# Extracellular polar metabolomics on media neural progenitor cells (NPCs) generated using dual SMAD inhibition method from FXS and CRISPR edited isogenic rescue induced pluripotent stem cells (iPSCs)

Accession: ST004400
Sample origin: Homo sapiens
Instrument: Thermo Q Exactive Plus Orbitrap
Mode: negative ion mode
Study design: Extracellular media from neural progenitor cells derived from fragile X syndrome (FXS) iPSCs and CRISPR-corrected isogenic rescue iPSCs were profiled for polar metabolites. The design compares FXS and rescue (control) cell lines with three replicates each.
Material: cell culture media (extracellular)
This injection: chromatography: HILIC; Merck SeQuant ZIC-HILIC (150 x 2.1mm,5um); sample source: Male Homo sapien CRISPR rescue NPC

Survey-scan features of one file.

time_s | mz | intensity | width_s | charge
496 | 255.088 | 5.9e4 | 3 | -
496 | 258.099 | 5.8e4 | 21 | -
497 | 529.158 | 2.5e5 | 10 | 1
497 | 468.119 | 7.3e4 | 11 | -
498 | 145.116 | 5.2e5 | 7 | -
498 | 130.040 | 4.3e5 | 6 | -
498 | 124.050 | 3.6e5 | 6 | -
498 | 108.019 | 3.1e5 | 4 | -
498 | 162.066 | 2.9e5 | 4 | -
498 | 108.044 | 2.8e5 | 20 | -
498 | 202.072 | 2.2e5 | 7 | -
498 | 119.060 | 1.6e5 | 4 | -
498 | 177.077 | 1.5e5 | 6 | -
498 | 169.050 | 1.2e5 | 11 | -
498 | 74.992 | 1.1e5 | 6 | -
498 | 157.086 | 1.0e5 | 40 | -
498 | 78.973 | 9.9e4 | 31 | -
498 | 418.147 | 7.5e4 | 13 | -
498 | 247.039 | 6.2e4 | 11 | -
498 | 128.081 | 5.6e4 | 6 | -
498 | 487.208 | 1.0e5 | 11 | -
498 | 528.162 | 6.9e4 | 10 | -
499 | 141.018 | 4.0e5 | 153 | -
499 | 467.127 | 4.0e5 | 11 | 1
499 | 311.110 | 3.0e5 | 11 | -
499 | 103.998 | 1.3e5 | 54 | -
499 | 258.062 | 1.2e5 | 9 | -
499 | 143.070 | 1.1e5 | 10 | -
499 | 133.990 | 8.1e4 | 8 | -
499 | 70.028 | 8.0e4 | 13 | -
501 | 655.231 | 9.4e4 | 13 | 1
502 | 299.097 | 3.8e5 | 14 | 1
502 | 579.208 | 3.4e5 | 15 | 1
502 | 293.099 | 2.5e5 | 13 | -
502 | 238.072 | 2.3e5 | 23 | 1
502 | 320.027 | 2.3e5 | 15 | -
502 | 255.099 | 1.3e5 | 18 | -
502 | 132.042 | 9.9e4 | 11 | -
502 | 136.039 | 8.0e4 | 10 | -
502 | 136.990 | 7.5e4 | 9 | -
502 | 222.098 | 7.5e4 | 12 | -
502 | 217.061 | 7.3e4 | 6 | -
502 | 227.068 | 6.5e4 | 4 | -
502 | 167.057 | 6.4e4 | 7 | -
502 | 226.109 | 6.1e4 | 9 | -
502 | 281.108 | 6.0e4 | 10 | -
502 | 608.205 | 1.7e5 | 10 | 1
502 | 467.148 | 5.8e4 | 13 | -
503 | 116.070 | 6.1e5 | 93 | -
503 | 404.105 | 5.4e5 | 12 | 1
503 | 397.004 | 3.8e5 | 16 | 1
503 | 305.012 | 3.6e5 | 11 | -
503 | 188.056 | 3.1e5 | 27 | -
503 | 683.226 | 8.4e4 | 12 | 1
503 | 170.081 | 8.0e4 | 11 | -
503 | 191.082 | 6.9e4 | 9 | -
504 | 496.179 | 3.3e5 | 13 | 1
504 | 579.241 | 7.2e4 | 16 | 1
504 | 653.286 | 6.4e4 | 20 | 1
505 | 470.152 | 2.1e5 | 11 | 1
505 | 378.994 | 1.9e5 | 20 | -
505 | 251.071 | 6.7e4 | 13 | -
505 | 509.161 | 1.2e5 | 9 | 1
505 | 667.301 | 5.8e4 | 19 | 1
506 | 534.204 | 1.5e5 | 12 | 1
506 | 214.073 | 1.5e5 | 14 | -
506 | 116.024 | 1.3e5 | 19 | -
506 | 185.082 | 1.3e5 | 9 | -
506 | 158.046 | 1.1e5 | 7 | -
506 | 89.013 | 1.1e5 | 10 | -
506 | 133.059 | 1.0e5 | 11 | -
506 | 135.030 | 1.0e5 | 9 | -
506 | 180.066 | 9.4e4 | 28 | -
506 | 164.082 | 8.1e4 | 11 | -
506 | 147.055 | 7.1e4 | 10 | -
506 | 292.016 | 5.9e4 | 14 | -
506 | 176.082 | 5.7e4 | 7 | -
508 | 265.083 | 4.3e5 | 11 | -
508 | 193.035 | 2.9e5 | 16 | -
508 | 363.091 | 1.1e5 | 11 | -
508 | 134.071 | 1.0e5 | 19 | -
508 | 298.990 | 9.2e4 | 7 | -
508 | 156.066 | 8.2e4 | 20 | -
508 | 138.055 | 7.5e4 | 13 | -
508 | 165.066 | 6.3e4 | 13 | -
508 | 179.045 | 6.0e4 | 7 | -
508 | 156.951 | 5.9e4 | 9 | -
508 | 236.056 | 5.4e5 | 29 | -
509 | 382.989 | 1.1e5 | 12 | -
509 | 341.009 | 7.3e4 | 9 | -
509 | 215.056 | 7.0e4 | 7 | -
509 | 268.902 | 6.2e4 | 10 | -
509 | 148.990 | 5.6e4 | 6 | -
510 | 108.038 | 1.9e5 | 10 | -
510 | 293.891 | 1.5e5 | 10 | -
510 | 288.909 | 1.4e5 | 12 | -
510 | 135.029 | 1.4e5 | 7 | -
510 | 152.045 | 1.4e5 | 7 | -
510 | 138.030 | 1.3e5 | 9 | -
510 | 111.055 | 1.2e5 | 16 | -
